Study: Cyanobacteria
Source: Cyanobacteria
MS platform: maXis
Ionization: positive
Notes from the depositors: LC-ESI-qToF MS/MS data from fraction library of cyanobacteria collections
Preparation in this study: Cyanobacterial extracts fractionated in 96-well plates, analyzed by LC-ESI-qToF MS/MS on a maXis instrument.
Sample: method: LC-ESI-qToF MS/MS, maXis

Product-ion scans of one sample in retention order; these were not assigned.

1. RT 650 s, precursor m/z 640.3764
No.  mz  Rel. Int.
1  178.164  35
2  226.950  41
3  228.022  80
4  229.028  59
5  255.230  43
6  274.187  38
7  283.260  61
8  288.162  34
9  360.290  35
10  420.891  34
11  467.375  36
12  480.561  38
13  504.970  43
14  506.315  38
15  522.599  37
16  569.310  71
17  573.000  42
18  611.442  38
19  637.435  50
20  638.395  45
21  638.509  100
22  638.595  37

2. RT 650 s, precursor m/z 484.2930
No.  mz  Rel. Int.
1  129.091  8
2  175.012  10
3  195.096  8
4  197.124  9
5  206.041  10
6  214.262  9
7  242.925  10
8  247.208  9
9  259.033  10
10  307.125  8
11  312.205  9
12  375.196  9
13  415.248  9
14  441.297  100
15  442.304  35
16  445.239  9
17  475.090  9
18  481.263  28
19  481.553  58
20  482.262  31
21  482.384  9
22  482.553  27

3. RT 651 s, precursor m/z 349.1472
No.  mz  Rel. Int.
1  156.170  72
2  174.050  72
3  211.090  57
4  273.937  66
5  279.144  54
6  292.154  54
7  347.165  51
8  347.263  100

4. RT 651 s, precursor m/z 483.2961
No.  mz  Rel. Int.
1  175.012  9
2  177.108  5
3  180.105  5
4  226.953  7
5  232.126  6
6  242.283  6
7  254.284  5
8  257.301  6
9  282.950  5
10  355.209  5
11  413.211  6
12  413.356  5
13  439.421  5
14  441.295  76
15  442.301  38
16  443.233  6
17  443.299  12
18  465.330  5
19  470.119  5
20  480.550  100
21  481.264  72
22  481.552  63

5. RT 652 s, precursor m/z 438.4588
No.  mz  Rel. Int.
1  135.116  47
2  184.889  46
3  200.938  69
4  214.252  82
5  216.920  47
6  223.980  67
7  236.205  82
8  260.305  46
9  265.955  49
10  289.145  57
11  315.151  85
12  322.865  60
13  339.241  51
14  353.115  54
15  371.160  56
16  393.325  88
17  395.335  55
18  397.234  51
19  406.206  67
20  435.214  100
21  435.741  46
22  436.314  52

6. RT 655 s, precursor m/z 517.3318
No.  mz  Rel. Int.
1  107.963  17
2  180.104  17
3  190.067  17
4  213.150  17
5  223.280  22
6  226.953  28
7  243.940  52
8  310.178  19
9  315.170  18
10  334.118  18
11  347.165  16
12  392.240  17
13  428.375  16
14  450.964  20
15  459.356  38
16  472.787  18
17  477.304  100
18  478.313  44
19  514.403  26
20  514.816  17
21  515.355  50
22  515.796  21

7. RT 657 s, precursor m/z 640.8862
No.  mz  Rel. Int.
1  129.985  32
2  249.253  33
3  254.279  35
4  296.251  33
5  300.962  52
6  428.206  33
7  436.949  32
8  437.178  32
9  451.395  45
10  456.324  38
11  462.709  33
12  470.354  38
13  509.363  32
14  516.324  40
15  575.433  33
16  597.524  32
17  603.438  35
18  613.411  36
19  629.960  38
20  638.511  100
21  638.575  35
22  639.303  78

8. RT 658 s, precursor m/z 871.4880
No.  mz  Rel. Int.
1  158.962  26
2  226.950  36
3  243.934  19
4  282.317  13
5  362.927  21
6  430.909  27
7  437.204  14
8  438.502  54
9  441.298  79
10  442.302  32
11  455.311  100
12  456.317  46
13  457.309  14
14  533.252  24
15  535.255  14
16  566.884  19
17  592.265  24
18  593.276  48
19  594.283  21
20  634.883  13
21  867.624  17
22  869.564  14

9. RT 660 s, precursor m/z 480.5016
No.  mz  Rel. Int.
1  91.055  10
2  141.125  10
3  141.160  15
4  167.027  10
5  209.043  9
6  226.246  9
7  256.304  15
8  257.226  9
9  298.049  10
10  311.192  10
11  325.132  11
12  368.977  10
13  413.339  10
14  433.339  15
15  434.341  15
16  439.276  10
17  441.298  100
18  442.303  31
19  459.417  10
20  473.277  9
21  477.307  46
22  478.316  36

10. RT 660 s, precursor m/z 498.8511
No.  mz  Rel. Int.
1  154.905  13
2  158.964  32
3  175.013  43
4  182.892  9
5  184.891  12
6  211.096  11
7  223.099  10
8  226.951  100
9  227.955  19
10  260.126  9
11  294.940  14
12  353.250  11
13  362.925  34
14  438.262  12
15  455.130  13
16  455.313  72
17  456.315  32
18  457.318  16
19  463.267  11
20  479.252  10
21  495.570  24
22  496.819  10

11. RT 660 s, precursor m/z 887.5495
No.  mz  Rel. Int.
1  226.953  26
2  307.110  9
3  325.186  9
4  362.927  14
5  438.507  8
6  442.299  10
7  447.385  9
8  455.313  100
9  456.185  8
10  456.314  46
11  457.314  9
12  471.307  11
13  528.369  8
14  583.894  12
15  607.288  9
16  608.293  9
17  685.468  8
18  719.851  9
19  759.490  8
20  784.616  12
21  817.541  10
22  885.699  12

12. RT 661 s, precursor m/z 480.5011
No.  mz  Rel. Int.
1  95.053  13
2  120.089  11
3  129.990  11
4  144.079  14
5  158.965  13
6  210.114  14
7  227.127  16
8  228.274  11
9  243.941  15
10  268.099  12
11  275.154  11
12  307.312  14
13  322.726  11
14  329.856  11
15  433.334  13
16  441.297  100
17  442.301  35
18  446.809  12
19  477.310  59
20  478.228  13
21  478.320  32
22  478.376  19

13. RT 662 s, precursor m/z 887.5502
No.  mz  Rel. Int.
1  226.951  15
2  242.928  7
3  289.270  6
4  291.191  6
5  302.213  7
6  405.854  6
7  411.957  6
8  441.296  8
9  442.358  6
10  455.313  100
11  456.314  29
12  457.325  18
13  469.322  9
14  522.598  11
15  559.256  7
16  592.818  6
17  608.220  6
18  694.949  6
19  733.539  7
20  787.579  7
21  815.530  7
22  885.713  7

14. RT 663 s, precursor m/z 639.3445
No.  mz  Rel. Int.
1  214.154  49
2  217.117  42
3  225.218  42
4  267.172  42
5  279.304  46
6  283.259  100
7  292.930  42
8  301.167  42
9  301.208  46
10  313.183  41
11  328.106  55
12  419.231  44
13  495.438  41
14  505.238  44
15  560.401  43
16  569.315  82
17  573.062  44
18  582.368  43
19  598.243  43
20  605.908  55
21  631.403  46
22  637.382  85

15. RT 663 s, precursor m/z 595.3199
No.  mz  Rel. Int.
1  122.095  35
2  165.127  57
3  173.080  37
4  183.178  36
5  184.899  100
6  189.137  34
7  226.955  73
8  261.251  36
9  268.302  42
10  321.220  44
11  327.004  35
12  336.955  41
13  362.942  39
14  386.764  37
15  388.861  53
16  416.274  38
17  447.348  38
18  511.258  40
19  525.293  45
20  553.348  36
21  592.347  38
22  593.333  34

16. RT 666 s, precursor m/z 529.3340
No.  mz  Rel. Int.
1  158.965  32
2  174.021  28
3  226.951  100
4  250.191  27
5  256.960  28
6  265.263  28
7  275.175  27
8  325.060  27
9  352.909  30
10  362.935  30
11  395.883  30
12  397.186  28
13  403.280  28
14  455.315  30
15  463.370  39
16  483.352  37
17  488.398  30
18  491.319  86
19  525.288  49
20  527.289  69
21  527.368  35
22  527.406  48

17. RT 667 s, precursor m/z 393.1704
No.  mz  Rel. Int.
1  99.071  45
2  126.041  48
3  145.097  49
4  149.024  78
5  151.974  46
6  158.964  100
7  159.120  54
8  175.111  44
9  184.096  47
10  195.109  49
11  198.155  46
12  226.954  55
13  249.140  52
14  271.202  44
15  313.340  55
16  325.052  57
17  337.282  45
18  369.011  47
19  390.154  53
20  390.245  48
21  390.276  46
22  391.205  55

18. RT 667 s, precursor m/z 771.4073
No.  mz  Rel. Int.
1  158.962  19
2  160.965  19
3  226.950  100
4  227.966  16
5  253.059  16
6  265.954  22
7  281.098  16
8  349.177  18
9  362.925  48
10  367.911  18
11  388.219  17
12  413.277  17
13  430.907  44
14  432.925  17
15  439.278  16
16  498.904  94
17  522.764  17
18  557.759  18
19  566.886  43
20  567.906  36
21  702.858  18
22  769.559  18

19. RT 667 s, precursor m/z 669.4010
No.  mz  Rel. Int.
1  158.963  63
2  226.949  100
3  251.195  31
4  257.101  26
5  265.958  27
6  283.264  26
7  362.926  66
8  371.158  30
9  376.277  32
10  397.300  26
11  430.911  25
12  515.370  26
13  584.508  29
14  585.468  29
15  602.872  28
16  605.412  41
17  606.433  30
18  610.443  27
19  665.453  28
20  666.533  30
21  667.397  81
22  667.543  44

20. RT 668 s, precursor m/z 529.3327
No.  mz  Rel. Int.
1  136.115  24
2  158.964  36
3  159.120  22
4  189.035  26
5  222.158  36
6  225.122  22
7  226.953  100
8  246.138  23
9  255.143  24
10  294.948  25
11  362.918  30
12  391.918  23
13  395.103  23
14  430.940  26
15  484.313  23
16  491.325  58
17  492.327  42
18  521.851  22
19  526.296  96
20  527.292  36
21  527.359  29
22  527.404  48

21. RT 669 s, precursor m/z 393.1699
No.  mz  Rel. Int.
1  126.037  70
2  131.088  67
3  133.032  55
4  149.028  63
5  163.103  52
6  194.193  66
7  226.950  54
8  243.955  72
9  247.122  49
10  269.067  49
11  277.172  56
12  290.299  49
13  320.142  49
14  327.198  51
15  336.274  52
16  348.876  52
17  349.066  52
18  359.243  61
19  390.369  100
20  391.203  84
21  391.219  85
22  391.263  78

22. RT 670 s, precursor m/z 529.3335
No.  mz  Rel. Int.
1  94.064  27
2  151.127  27
3  175.141  31
4  189.136  27
5  226.952  100
6  263.096  31
7  287.996  32
8  305.157  47
9  323.928  31
10  327.205  33
11  364.303  26
12  392.399  34
13  487.384  29
14  491.322  39
15  495.269  32
16  511.365  32
17  526.296  69
18  527.285  29
19  527.319  48
20  527.351  41
21  527.415  41
22  527.819  29

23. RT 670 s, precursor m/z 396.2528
No.  mz  Rel. Int.
1  101.007  31
2  108.086  28
3  109.100  25
4  126.032  27
5  149.128  26
6  159.118  27
7  163.144  29
8  184.889  28
9  199.079  26
10  215.176  29
11  226.953  26
12  257.230  29
13  284.807  29
14  329.228  32
15  330.185  31
16  336.261  27
17  337.134  26
18  351.215  26
19  354.987  44
20  366.368  35
21  393.207  100
22  394.210  76

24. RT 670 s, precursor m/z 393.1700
No.  mz  Rel. Int.
1  110.112  41
2  126.035  39
3  133.036  51
4  140.057  51
5  175.958  55
6  185.897  46
7  211.157  59
8  226.955  100
9  252.880  43
10  327.220  37
11  390.175  41
12  390.259  47
13  391.155  37
14  391.252  49
15  391.313  46

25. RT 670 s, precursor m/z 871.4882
No.  mz  Rel. Int.
1  158.965  7
2  226.951  13
3  256.962  7
4  430.909  11
5  435.360  6
6  438.502  100
7  439.504  23
8  440.505  6
9  441.297  37
10  442.295  7
11  455.311  11
12  456.316  6
13  457.340  5
14  533.257  6
15  534.263  5
16  592.267  6
17  593.277  17
18  869.579  5

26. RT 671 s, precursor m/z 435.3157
No.  mz  Rel. Int.
1  98.984  100
2  113.131  13
3  129.988  13
4  184.887  22
5  186.221  21
6  199.003  13
7  199.095  17
8  211.105  13
9  213.252  13
10  214.273  14
11  216.926  16
12  230.014  17
13  320.861  15
14  323.240  15
15  329.188  17
16  367.073  17
17  371.163  13
18  414.400  13
19  432.356  13
20  433.210  14
21  433.256  16
22  433.328  14

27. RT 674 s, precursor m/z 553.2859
No.  mz  Rel. Int.
1  226.951  5
2  441.214  4
3  497.279  100
4  498.282  37
5  499.286  5
6  550.623  10
7  551.357  58
8  551.625  6

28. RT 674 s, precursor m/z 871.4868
No.  mz  Rel. Int.
1  226.951  41
2  251.161  12
3  265.962  11
4  294.935  13
5  315.157  10
6  430.908  17
7  439.502  24
8  441.295  35
9  454.500  17
10  455.312  36
11  456.316  12
12  532.725  10
13  533.255  27
14  592.266  82
15  593.271  100
16  594.273  27
17  595.281  13
18  609.864  11
19  666.430  12
20  766.860  12
21  869.581  12
22  869.664  12

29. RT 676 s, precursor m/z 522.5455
No.  mz  Rel. Int.
1  222.138  33
2  226.950  52
3  268.164  36
4  270.315  100
5  271.957  34
6  320.865  54
7  395.273  34
8  440.297  35
9  442.305  43
10  454.335  34
11  455.309  85
12  455.391  35
13  456.842  39
14  457.315  39
15  457.368  37
16  464.343  39
17  482.380  36
18  485.790  36
19  486.304  41
20  503.305  45
21  520.306  49
22  520.543  48

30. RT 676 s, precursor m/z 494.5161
No.  mz  Rel. Int.
1  158.964  32
2  226.950  78
3  242.284  34
4  243.247  16
5  243.300  16
6  243.943  17
7  256.264  16
8  270.311  28
9  275.166  16
10  290.245  17
11  309.069  16
12  362.924  21
13  387.378  19
14  430.919  25
15  447.002  17
16  448.404  18
17  453.347  16
18  455.311  100
19  456.130  20
20  491.315  22
21  492.348  27
22  492.536  20

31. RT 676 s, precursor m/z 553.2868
No.  mz  Rel. Int.
1  158.966  12
2  167.179  10
3  255.287  8
4  263.167  11
5  283.254  9
6  299.162  8
7  376.281  11
8  377.285  9
9  405.906  8
10  416.196  8
11  416.984  9
12  482.260  11
13  497.281  41
14  498.284  13
15  499.281  13
16  509.409  10
17  520.305  8
18  535.328  10
19  550.625  19
20  551.355  100
21  551.491  11
22  551.633  21

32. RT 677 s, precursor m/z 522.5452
No.  mz  Rel. Int.
1  122.099  36
2  134.090  34
3  153.132  37
4  184.887  53
5  216.964  35
6  238.136  34
7  270.312  50
8  388.853  50
9  414.910  34
10  437.230  37
11  455.317  100
12  456.319  58
13  457.316  44
14  480.268  39
15  480.497  37
16  485.289  63
17  503.309  42
18  519.365  40
19  519.560  43
20  520.396  46
21  520.545  45
22  520.819  40

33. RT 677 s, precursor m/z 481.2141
No.  mz  Rel. Int.
1  99.041  15
2  135.045  20
3  141.147  15
4  149.021  17
5  198.980  21
6  216.929  16
7  231.041  17
8  243.275  26
9  256.298  17
10  257.102  18
11  307.256  21
12  332.151  16
13  337.152  16
14  409.208  22
15  411.223  17
16  413.295  18
17  437.305  17
18  441.297  100
19  442.304  32
20  442.517  16
21  475.323  19
22  479.113  20

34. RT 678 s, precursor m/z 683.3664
No.  mz  Rel. Int.
1  126.032  58
2  142.975  63
3  150.132  100
4  161.021  59
5  170.090  45
6  209.120  56
7  243.116  46
8  256.965  47
9  267.139  52
10  333.247  51
11  367.264  46
12  376.295  48
13  409.767  45
14  410.847  48
15  457.270  51
16  531.849  52
17  601.438  45
18  613.332  64
19  679.464  57
20  680.465  68
21  681.486  71
22  681.830  47

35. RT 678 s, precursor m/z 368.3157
No.  mz  Rel. Int.
1  101.057  5
2  158.960  4
3  165.076  4
4  184.848  4
5  215.049  5
6  230.036  5
7  252.872  5
8  281.239  4
9  282.315  100
10  283.317  26
11  298.315  7
12  299.308  4
13  300.965  5
14  301.211  6
15  301.982  4
16  309.336  6
17  310.340  4
18  312.327  4
19  320.870  5
20  324.318  6
21  326.342  65
22  327.343  9

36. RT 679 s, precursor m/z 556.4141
No.  mz  Rel. Int.
1  122.096  16
2  129.988  14
3  158.965  22
4  181.118  13
5  226.957  15
6  265.967  22
7  274.058  13
8  283.275  14
9  342.323  15
10  354.909  15
11  362.919  24
12  376.281  100
13  377.286  36
14  390.349  14
15  403.217  17
16  442.228  14
17  516.508  27
18  524.847  13
19  553.371  18
20  554.381  18
21  554.466  15
22  554.871  16

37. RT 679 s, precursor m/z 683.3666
No.  mz  Rel. Int.
1  135.003  46
2  147.101  51
3  150.126  100
4  163.078  44
5  226.956  57
6  246.107  42
7  251.259  42
8  261.138  42
9  261.225  55
10  266.964  46
11  310.821  44
12  339.120  47
13  354.305  47
14  362.922  42
15  397.195  42
16  457.283  56
17  457.330  50
18  521.575  45
19  613.333  64
20  639.557  47
21  681.441  72
22  681.567  72

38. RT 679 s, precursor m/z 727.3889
No.  mz  Rel. Int.
1  158.964  100
2  191.103  65
3  199.093  69
4  211.058  67
5  250.125  64
6  251.162  63
7  252.875  63
8  292.953  84
9  349.234  65
10  349.279  72
11  355.201  67
12  384.190  73
13  429.398  64
14  463.259  77
15  567.890  67
16  593.812  71
17  617.347  68
18  685.439  65
19  719.627  69
20  724.431  72
21  725.484  88
22  725.596  81

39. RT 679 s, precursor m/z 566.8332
No.  mz  Rel. Int.
1  107.972  19
2  122.982  16
3  157.042  15
4  158.964  44
5  226.949  87
6  284.293  26
7  294.935  53
8  345.307  16
9  362.925  100
10  363.924  21
11  385.954  15
12  430.915  42
13  431.914  31
14  432.910  18
15  497.228  15
16  520.595  18
17  537.056  16
18  547.331  18
19  550.469  15
20  563.414  20
21  563.468  31
22  565.311  20

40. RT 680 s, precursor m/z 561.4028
No.  mz  Rel. Int.
1  130.159  21
2  158.960  21
3  226.953  26
4  255.144  20
5  320.218  64
6  331.850  21
7  340.969  20
8  354.888  22
9  377.188  76
10  379.260  34
11  380.276  21
12  414.809  21
13  427.223  24
14  458.274  27
15  491.208  25
16  558.473  52
17  558.567  23
18  559.379  35
19  559.434  77
20  559.480  52
21  559.564  22
22  561.396  100

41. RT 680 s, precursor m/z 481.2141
No.  mz  Rel. Int.
1  113.128  18
2  133.102  18
3  141.165  18
4  182.070  18
5  195.115  22
6  198.041  24
7  209.040  20
8  226.962  23
9  242.283  17
10  247.245  22
11  254.150  17
12  257.297  18
13  291.226  28
14  311.217  21
15  371.163  18
16  411.189  18
17  411.226  18
18  435.358  23
19  441.298  100
20  442.308  24
21  478.829  19
22  479.375  24

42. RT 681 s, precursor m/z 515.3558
No.  mz  Rel. Int.
1  136.108  12
2  193.118  100
3  194.123  19
4  223.096  15
5  226.951  29
6  237.109  89
7  238.068  12
8  238.105  22
9  243.945  22
10  248.247  13
11  292.085  12
12  315.012  15
13  362.923  19
14  380.916  13
15  441.341  13
16  444.293  14
17  450.847  13
18  471.413  14
19  473.381  17
20  477.304  16
21  485.290  14
22  512.476  15

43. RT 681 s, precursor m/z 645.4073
No.  mz  Rel. Int.
1  109.073  12
2  196.181  11
3  226.953  10
4  231.135  13
5  277.285  11
6  301.176  10
7  343.214  10
8  365.259  10
9  368.152  10
10  403.236  11
11  404.176  12
12  405.285  10
13  440.159  22
14  471.346  16
15  557.377  42
16  625.396  10
17  642.505  16
18  642.934  11
19  643.353  20
20  643.416  100
21  643.499  21
22  643.593  12

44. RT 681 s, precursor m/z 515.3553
No.  mz  Rel. Int.
1  133.098  4
2  158.962  5
3  172.115  4
4  193.119  85
5  194.125  11
6  200.085  4
7  226.950  18
8  237.109  100
9  238.115  12
10  243.941  10
11  251.051  6
12  377.189  5
13  471.416  8
14  475.107  4
15  511.265  5
16  512.323  6
17  512.851  4
18  513.246  5
19  513.288  5
20  513.377  5
21  513.411  6

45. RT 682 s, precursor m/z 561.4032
No.  mz  Rel. Int.
1  140.155  31
2  190.043  27
3  251.042  41
4  266.291  30
5  318.239  51
6  320.219  100
7  321.215  71
8  341.314  40
9  377.186  50
10  378.292  45
11  494.073  32
12  501.349  28
13  504.798  33
14  514.315  27
15  515.323  28
16  517.546  31
17  558.325  36
18  558.432  51
19  559.339  41
20  559.428  57
21  559.511  34
22  559.829  28

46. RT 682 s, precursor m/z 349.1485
No.  mz  Rel. Int.
1  178.993  68
2  188.138  69
3  282.956  63
4  347.253  100

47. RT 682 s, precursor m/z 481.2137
No.  mz  Rel. Int.
1  144.138  46
2  149.023  72
3  239.091  33
4  283.174  32
5  324.902  36
6  343.995  39
7  345.063  32
8  366.345  33
9  400.165  34
10  423.341  40
11  441.296  69
12  441.362  34
13  442.301  100
14  445.476  29
15  464.372  31
16  471.728  33
17  478.202  33
18  479.195  29
19  479.261  38
20  479.314  34
21  479.343  75
22  481.208  26

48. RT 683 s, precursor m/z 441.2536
No.  mz  Rel. Int.
1  123.119  11
2  172.074  9
3  183.105  10
4  200.099  10
5  217.099  8
6  243.285  9
7  271.316  9
8  276.108  10
9  306.905  9
10  311.270  9
11  349.249  10
12  371.167  12
13  375.014  12
14  397.349  11
15  399.235  8
16  408.323  8
17  438.244  19
18  438.502  100
19  439.238  11
20  439.284  10
21  439.358  16
22  439.504  84

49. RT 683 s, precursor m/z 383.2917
No.  mz  Rel. Int.
1  56.060  51
2  97.063  60
3  109.063  78
4  111.118  100
5  123.075  48
6  148.997  73
7  158.970  45
8  215.049  35
9  218.914  48
10  231.120  43
11  271.207  29
12  280.302  45
13  301.087  51
14  301.180  48
15  309.258  57
16  327.268  43
17  328.283  41
18  365.322  43
19  381.218  47
20  381.285  40
21  381.379  49

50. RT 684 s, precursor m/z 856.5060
No.  mz  Rel. Int.
1  217.099  23
2  226.951  69
3  347.181  18
4  362.926  31
5  368.187  20
6  377.265  19
7  387.247  20
8  441.293  100
9  447.909  18
10  456.321  28
11  459.311  35
12  503.297  18
13  504.301  25
14  538.602  20
15  566.910  19
16  618.470  20
17  718.865  20
18  719.878  25
19  729.562  29
20  755.575  25
21  794.592  25
22  816.657  20

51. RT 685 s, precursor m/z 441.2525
No.  mz  Rel. Int.
1  109.066  10
2  156.071  10
3  199.166  10
4  217.104  9
5  237.108  9
6  263.726  9
7  281.232  11
8  301.170  9
9  317.078  10
10  326.285  11
11  348.250  11
12  371.159  10
13  371.846  13
14  383.215  11
15  397.344  31
16  398.352  26
17  425.347  9
18  438.238  36
19  438.503  100
20  439.154  9
21  439.238  16
22  439.505  72

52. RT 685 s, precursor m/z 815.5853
No.  mz  Rel. Int.
1  226.953  7
2  419.327  100
3  420.282  5
4  420.331  50
5  437.339  30
6  438.341  10
7  439.342  5
8  813.720  5

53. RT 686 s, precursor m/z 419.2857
No.  mz  Rel. Int.
1  146.985  61
2  149.020  100
3  209.143  57
4  217.040  49
5  308.118  56
6  349.181  74
7  349.996  50
8  361.274  56
9  373.350  58
10  390.741  60
11  402.246  51
12  417.152  65
13  417.262  99
14  417.293  42

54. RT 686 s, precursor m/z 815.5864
No.  mz  Rel. Int.
1  226.947  26
2  229.010  7
3  235.133  8
4  297.228  7
5  316.199  6
6  371.258  6
7  418.370  7
8  419.327  100
9  420.332  35
10  421.327  9
11  437.339  37
12  438.335  11
13  455.280  7
14  456.325  7
15  460.360  6
16  507.856  6
17  515.886  7
18  522.273  7
19  792.526  7
20  812.524  7
21  813.498  7
22  813.643  19

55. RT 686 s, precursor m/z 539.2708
No.  mz  Rel. Int.
1  135.006  43
2  199.174  40
3  212.236  36
4  265.963  59
5  282.308  36
6  330.842  43
7  336.919  43
8  399.165  100
9  404.908  35
10  427.194  35
11  440.743  37
12  454.181  38
13  469.356  53
14  470.329  39
15  474.953  40
16  501.409  37
17  507.291  36
18  536.193  40
19  536.580  66
20  537.271  55
21  537.344  84
22  537.611  42

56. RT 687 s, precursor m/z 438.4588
No.  mz  Rel. Int.
1  95.091  51
2  123.099  40
3  149.026  36
4  162.986  41
5  167.037  43
6  214.118  34
7  233.114  40
8  255.248  40
9  279.080  41
10  301.169  34
11  317.212  39
12  323.182  37
13  334.693  42
14  343.217  43
15  371.189  47
16  379.318  37
17  391.193  36
18  397.346  87
19  399.167  44
20  419.325  100
21  435.255  39
22  436.785  44

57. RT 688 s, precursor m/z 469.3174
No.  mz  Rel. Int.
1  107.081  38
2  129.984  40
3  149.019  37
4  172.118  66
5  200.950  59
6  206.110  42
7  237.976  34
8  242.283  37
9  242.916  40
10  245.007  33
11  265.962  100
12  269.261  33
13  269.957  52
14  270.282  78
15  271.279  68
16  299.212  40
17  309.342  37
18  327.310  33
19  399.912  35
20  466.379  41
21  466.537  72
22  466.829  44

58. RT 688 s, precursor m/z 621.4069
No.  mz  Rel. Int.
1  129.055  44
2  138.024  33
3  183.059  35
4  207.096  51
5  211.055  43
6  212.059  85
7  226.948  40
8  265.967  35
9  281.138  52
10  282.014  34
11  376.277  43
12  391.289  65
13  407.278  87
14  408.278  69
15  409.271  37
16  435.312  43
17  477.351  43
18  547.394  38
19  557.473  36
20  603.468  52
21  617.362  37
22  619.405  100

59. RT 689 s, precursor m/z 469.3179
No.  mz  Rel. Int.
1  121.105  19
2  162.028  17
3  172.114  24
4  252.873  17
5  265.963  100
6  268.267  35
7  288.027  17
8  303.166  19
9  333.949  29
10  397.247  17
11  413.268  21
12  423.364  24
13  429.325  16
14  464.522  21
15  466.254  16
16  466.386  29
17  466.538  30
18  467.096  18
19  467.242  29
20  467.307  22
21  467.381  54
22  467.535  49

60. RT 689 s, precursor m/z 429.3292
No.  mz  Rel. Int.
1  107.083  7
2  137.097  12
3  145.115  8
4  149.095  22
5  158.962  24
6  158.998  8
7  159.113  10
8  163.113  20
9  164.117  8
10  165.092  73
11  173.130  14
12  175.108  13
13  177.090  9
14  185.095  7
15  191.106  21
16  204.107  13
17  205.123  20
18  215.141  13
19  226.951  100
20  258.899  7
21  427.301  9
22  427.344  17
